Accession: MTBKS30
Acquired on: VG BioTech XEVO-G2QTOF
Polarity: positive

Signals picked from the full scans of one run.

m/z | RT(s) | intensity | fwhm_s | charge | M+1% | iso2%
281.242 | 627 | 1.4e2 | 2 | - | - | -
163.041 | 627 | 3.0e2 | 2 | - | - | -
140.995 | 628 | 2.6e2 | 5 | - | - | -
190.958 | 628 | 1.4e2 | 2 | - | - | -
148.059 | 628 | 2.3e2 | 1 | - | - | -
141.986 | 628 | 1.8e2 | 1 | - | - | -
223.987 | 628 | 3.6e2 | 8 | - | - | -
131.533 | 628 | 2.6e2 | 5 | - | - | -
301.212 | 628 | 2.5e2 | 3 | - | - | -
149.930 | 628 | 1.4e2 | 5 | - | - | -
449.115 | 628 | 1.3e2 | 5 | - | - | -
265.252 | 629 | 1.1e2 | 2 | - | - | -
156.988 | 629 | 1.9e2 | 1 | - | - | -
190.955 | 629 | 1.4e2 | 3 | - | - | -
279.233 | 629 | 1.4e2 | 3 | - | - | -
355.105 | 629 | 1.8e2 | 4 | - | - | -
281.255 | 629 | 1.3e2 | 3 | - | - | -
147.076 | 630 | 1.2e2 | 6 | - | - | -
99.513 | 630 | 1.2e2 | 6 | - | - | -
130.049 | 631 | 2.3e2 | 5 | - | - | -
284.913 | 631 | 2.6e2 | 5 | - | - | -
149.022 | 631 | 1.8e2 | 5 | - | - | -
148.060 | 632 | 2.5e2 | 4 | - | - | -
143.956 | 632 | 1.3e2 | 3 | - | - | -
182.962 | 632 | 2.4e2 | 2 | - | - | -
156.991 | 632 | 2.0e2 | 5 | - | - | -
267.265 | 632 | 1.7e2 | 3 | - | - | -
163.042 | 633 | 2.0e2 | 2 | - | - | -
171.151 | 633 | 1.8e2 | 1 | - | - | -
253.215 | 633 | 1.1e2 | 2 | - | - | -
224.163 | 633 | 2.2e2 | 1 | - | - | -
114.016 | 633 | 1.7e2 | 3 | - | - | -
279.232 | 633 | 1.6e2 | 2 | - | - | -
130.051 | 634 | 1.5e2 | 2 | - | - | -
223.995 | 634 | 1.9e2 | 4 | - | - | -
267.276 | 634 | 1.1e2 | 1 | - | - | -
195.995 | 635 | 1.5e2 | 2 | - | - | -
102.128 | 635 | 1.3e2 | 4 | - | - | -
156.994 | 635 | 1.2e2 | 1 | - | - | -
160.981 | 635 | 2.3e2 | 1 | - | - | -
178.989 | 635 | 1.4e2 | 1 | - | - | -
171.147 | 635 | 1.4e2 | 3 | - | - | -
188.958 | 635 | 2.4e2 | 1 | - | - | -
224.162 | 635 | 2.6e2 | 2 | - | - | -
91.500 | 635 | 1.6e2 | 2 | - | - | -
354.934 | 635 | 1.6e2 | 3 | - | - | -
141.981 | 636 | 2.3e2 | 2 | - | - | -
255.233 | 636 | 1.5e2 | 3 | - | - | -
190.957 | 636 | 2.0e2 | 3 | - | - | -
149.929 | 636 | 1.2e2 | 2 | - | - | -
281.250 | 636 | 1.8e2 | 4 | - | - | -
163.040 | 636 | 2.5e2 | 2 | - | - | -
109.521 | 636 | 1.6e2 | 1 | - | - | -
153.132 | 636 | 1.3e2 | 3 | - | - | -
156.990 | 637 | 2.2e2 | 3 | - | - | -
267.268 | 637 | 3.2e2 | 1 | - | - | -
101.073 | 637 | 1.2e2 | 3 | - | - | -
131.532 | 638 | 3.0e2 | 1 | - | - | -
142.122 | 638 | 1.7e2 | 5 | - | - | -
147.929 | 638 | 1.7e2 | 1 | - | - | -
284.261 | 638 | 1.3e2 | 2 | - | - | -
224.988 | 638 | 1.3e2 | 1 | - | - | -
85.076 | 638 | 1.6e2 | 4 | - | - | -
128.105 | 638 | 1.3e2 | 5 | - | - | -
251.137 | 638 | 1.3e2 | 1 | - | - | -
267.274 | 639 | 1.9e2 | 2 | - | - | -
255.232 | 639 | 2.0e2 | 3 | - | - | -
297.242 | 639 | 1.1e2 | 1 | - | - | -
182.963 | 640 | 2.1e2 | 8 | - | - | -
178.991 | 640 | 1.3e2 | 5 | - | - | -
284.265 | 640 | 1.8e2 | 3 | - | - | -
153.133 | 640 | 1.3e2 | 3 | - | - | -
130.050 | 640 | 1.2e2 | 4 | - | - | -
110.020 | 642 | 2.7e2 | 8 | - | - | -
267.262 | 642 | 1.9e2 | 4 | - | - | -
89.505 | 642 | 1.4e2 | 2 | - | - | -
256.911 | 642 | 1.1e2 | 3 | - | - | -
142.121 | 642 | 2.2e2 | 3 | - | - | -
149.024 | 642 | 1.4e2 | 3 | - | - | -
141.985 | 642 | 2.1e2 | 2 | - | - | -
174.955 | 642 | 1.7e2 | 1 | - | - | -
128.107 | 642 | 1.5e2 | 4 | - | - | -
110.017 | 642 | 2.2e2 | 4 | - | - | -
85.078 | 642 | 2.3e2 | 2 | - | - | -
171.149 | 643 | 1.3e2 | 4 | - | - | -
91.503 | 643 | 3.4e2 | 7 | - | - | -
281.248 | 643 | 1.8e2 | 3 | - | - | -
132.530 | 643 | 1.2e2 | 5 | - | - | -
283.270 | 643 | 2.2e2 | 3 | - | - | -
142.991 | 643 | 1.3e2 | 3 | - | - | -
131.533 | 644 | 3.3e2 | 7 | - | - | -
156.990 | 644 | 3.0e2 | 2 | - | - | -
141.981 | 644 | 2.3e2 | 6 | - | - | -
149.929 | 644 | 1.7e2 | 1 | - | - | -
284.911 | 644 | 3.4e2 | 8 | - | - | -
160.980 | 644 | 1.8e2 | 4 | - | - | -
190.956 | 644 | 2.0e2 | 4 | - | - | -
140.996 | 645 | 1.9e2 | 3 | - | - | -
130.048 | 645 | 1.5e2 | 1 | - | - | -
143.956 | 645 | 1.2e2 | 4 | - | - | -
256.918 | 645 | 1.3e2 | 1 | - | - | -
163.037 | 645 | 1.6e2 | 2 | - | - | -
148.061 | 645 | 1.3e2 | 3 | - | - | -
188.957 | 646 | 1.6e2 | 3 | - | - | -
223.993 | 646 | 1.1e2 | 2 | - | - | -
255.231 | 646 | 2.6e2 | 2 | 1 | 16 | -
91.505 | 646 | 2.0e2 | 2 | - | - | -
142.986 | 646 | 1.4e2 | 2 | - | - | -
141.985 | 646 | 1.7e2 | 4 | - | - | -
113.013 | 647 | 1.3e2 | 2 | - | - | -
139.985 | 647 | 3.8e2 | 1 | - | - | -
255.226 | 647 | 1.7e2 | 2 | - | - | -
90.503 | 647 | 2.7e2 | 2 | - | - | -
279.235 | 647 | 1.2e2 | 2 | - | - | -
190.959 | 648 | 1.9e2 | 2 | - | - | -
297.246 | 648 | 1.5e2 | 1 | - | - | -
131.535 | 648 | 1.5e2 | 1 | - | - | -
265.246 | 649 | 1.4e2 | 1 | - | - | -
163.039 | 649 | 1.5e2 | 8 | - | - | -
112.515 | 649 | 1.2e2 | 2 | - | - | -
363.312 | 649 | 1.8e2 | 2 | - | - | -
319.284 | 649 | 1.4e2 | 5 | - | - | -
269.245 | 649 | 1.4e2 | 3 | - | - | -
301.215 | 650 | 1.6e2 | 3 | - | - | -
263.235 | 652 | 3.5e2 | 6 | - | - | -
225.162 | 652 | 3.0e2 | 3 | - | - | -
251.047 | 652 | 2.1e2 | 2 | - | - | -
235.176 | 652 | 1.3e2 | 6 | - | - | -
422.388 | 653 | 2.3e2 | 5 | - | - | -
227.198 | 653 | 1.9e2 | 4 | - | - | -
321.220 | 653 | 1.8e2 | 5 | - | - | -
282.281 | 653 | 1.4e2 | 4 | - | - | -
381.092 | 653 | 1.2e2 | 4 | - | - | -
381.080 | 653 | 2.1e2 | 5 | - | - | -
526.425 | 653 | 1.9e2 | 6 | - | - | -
378.351 | 653 | 1.5e2 | 5 | - | - | -
139.109 | 653 | 1.3e2 | 5 | - | - | -
591.387 | 654 | 2.8e2 | 8 | - | - | -
227.204 | 654 | 2.3e2 | 4 | - | - | -
438.386 | 654 | 2.1e2 | 5 | - | - | -
226.182 | 654 | 1.9e2 | 3 | - | - | -
121.065 | 654 | 1.8e2 | 4 | - | - | -
249.270 | 654 | 1.6e2 | 4 | - | - | -
509.406 | 654 | 1.6e2 | 2 | - | - | -
182.963 | 654 | 1.5e2 | 5 | - | - | -
679.435 | 654 | 1.4e2 | 5 | - | - | -
131.532 | 654 | 1.1e2 | 3 | - | - | -
518.365 | 654 | 3.9e2 | 4 | - | - | -
199.175 | 654 | 1.9e2 | 5 | - | - | -
811.509 | 654 | 1.3e2 | 5 | - | - | -
170.098 | 654 | 1.2e2 | 2 | - | - | -
411.210 | 655 | 2.4e2 | 2 | - | - | -
333.298 | 655 | 2.2e2 | 6 | - | - | -
241.213 | 655 | 2.1e2 | 3 | - | - | -
282.255 | 655 | 2.0e2 | 3 | - | - | -
265.262 | 655 | 1.6e2 | 5 | - | - | -
235.212 | 655 | 1.5e2 | 3 | - | - | -
378.326 | 655 | 1.2e2 | 4 | - | - | -
548.359 | 655 | 1.2e2 | 6 | - | - | -
352.328 | 655 | 3.3e2 | 3 | - | - | -
465.376 | 655 | 3.2e2 | 3 | - | - | -
422.370 | 655 | 2.4e2 | 5 | - | - | -
460.307 | 655 | 2.2e2 | 8 | - | - | -
213.186 | 655 | 2.1e2 | 5 | - | - | -
245.114 | 655 | 2.1e2 | 3 | - | - | -
137.133 | 655 | 1.9e2 | 12 | - | - | -
225.176 | 655 | 1.9e2 | 4 | - | - | -
282.911 | 655 | 1.8e2 | 5 | - | - | -
614.475 | 655 | 1.7e2 | 7 | - | - | -
97.101 | 655 | 1.5e2 | 6 | - | - | -
211.172 | 655 | 1.5e2 | 3 | - | - | -
265.251 | 656 | 3.7e2 | 8 | - | - | -
371.252 | 656 | 3.0e2 | 7 | - | - | -
570.453 | 656 | 3.0e2 | 2 | - | - | -
614.498 | 656 | 2.2e2 | 5 | - | - | -
109.100 | 656 | 2.1e2 | 12 | - | - | -
204.138 | 656 | 1.9e2 | 4 | - | - | -
253.213 | 656 | 1.8e2 | 6 | - | - | -
153.141 | 656 | 1.7e2 | 3 | - | - | -
185.115 | 656 | 1.6e2 | 3 | - | - | -
635.432 | 656 | 1.5e2 | 6 | - | - | -
202.182 | 656 | 1.4e2 | 4 | - | - | -
123.117 | 656 | 1.4e2 | 13 | - | - | -
511.439 | 656 | 1.1e2 | 4 | - | - | -
104.105 | 656 | 2.9e2 | 4 | - | - | -
268.084 | 656 | 2.6e2 | 4 | - | - | -
635.406 | 656 | 1.7e2 | 8 | - | - | -
279.164 | 656 | 1.3e2 | 4 | - | - | -
767.500 | 656 | 1.2e2 | 8 | - | - | -
352.319 | 657 | 3.1e2 | 5 | - | - | -
373.261 | 657 | 2.1e2 | 5 | - | - | -
267.235 | 657 | 1.9e2 | 8 | - | - | -
459.333 | 657 | 1.7e2 | 5 | - | - | -
633.426 | 657 | 1.6e2 | 2 | - | - | -
139.988 | 657 | 1.6e2 | 6 | - | - | -
181.123 | 657 | 2.5e2 | 10 | - | - | -
411.222 | 657 | 2.3e2 | 5 | - | - | -
295.228 | 657 | 2.3e2 | 7 | - | - | -
111.116 | 657 | 2.0e2 | 8 | - | - | -
284.912 | 657 | 1.7e2 | 10 | - | - | -
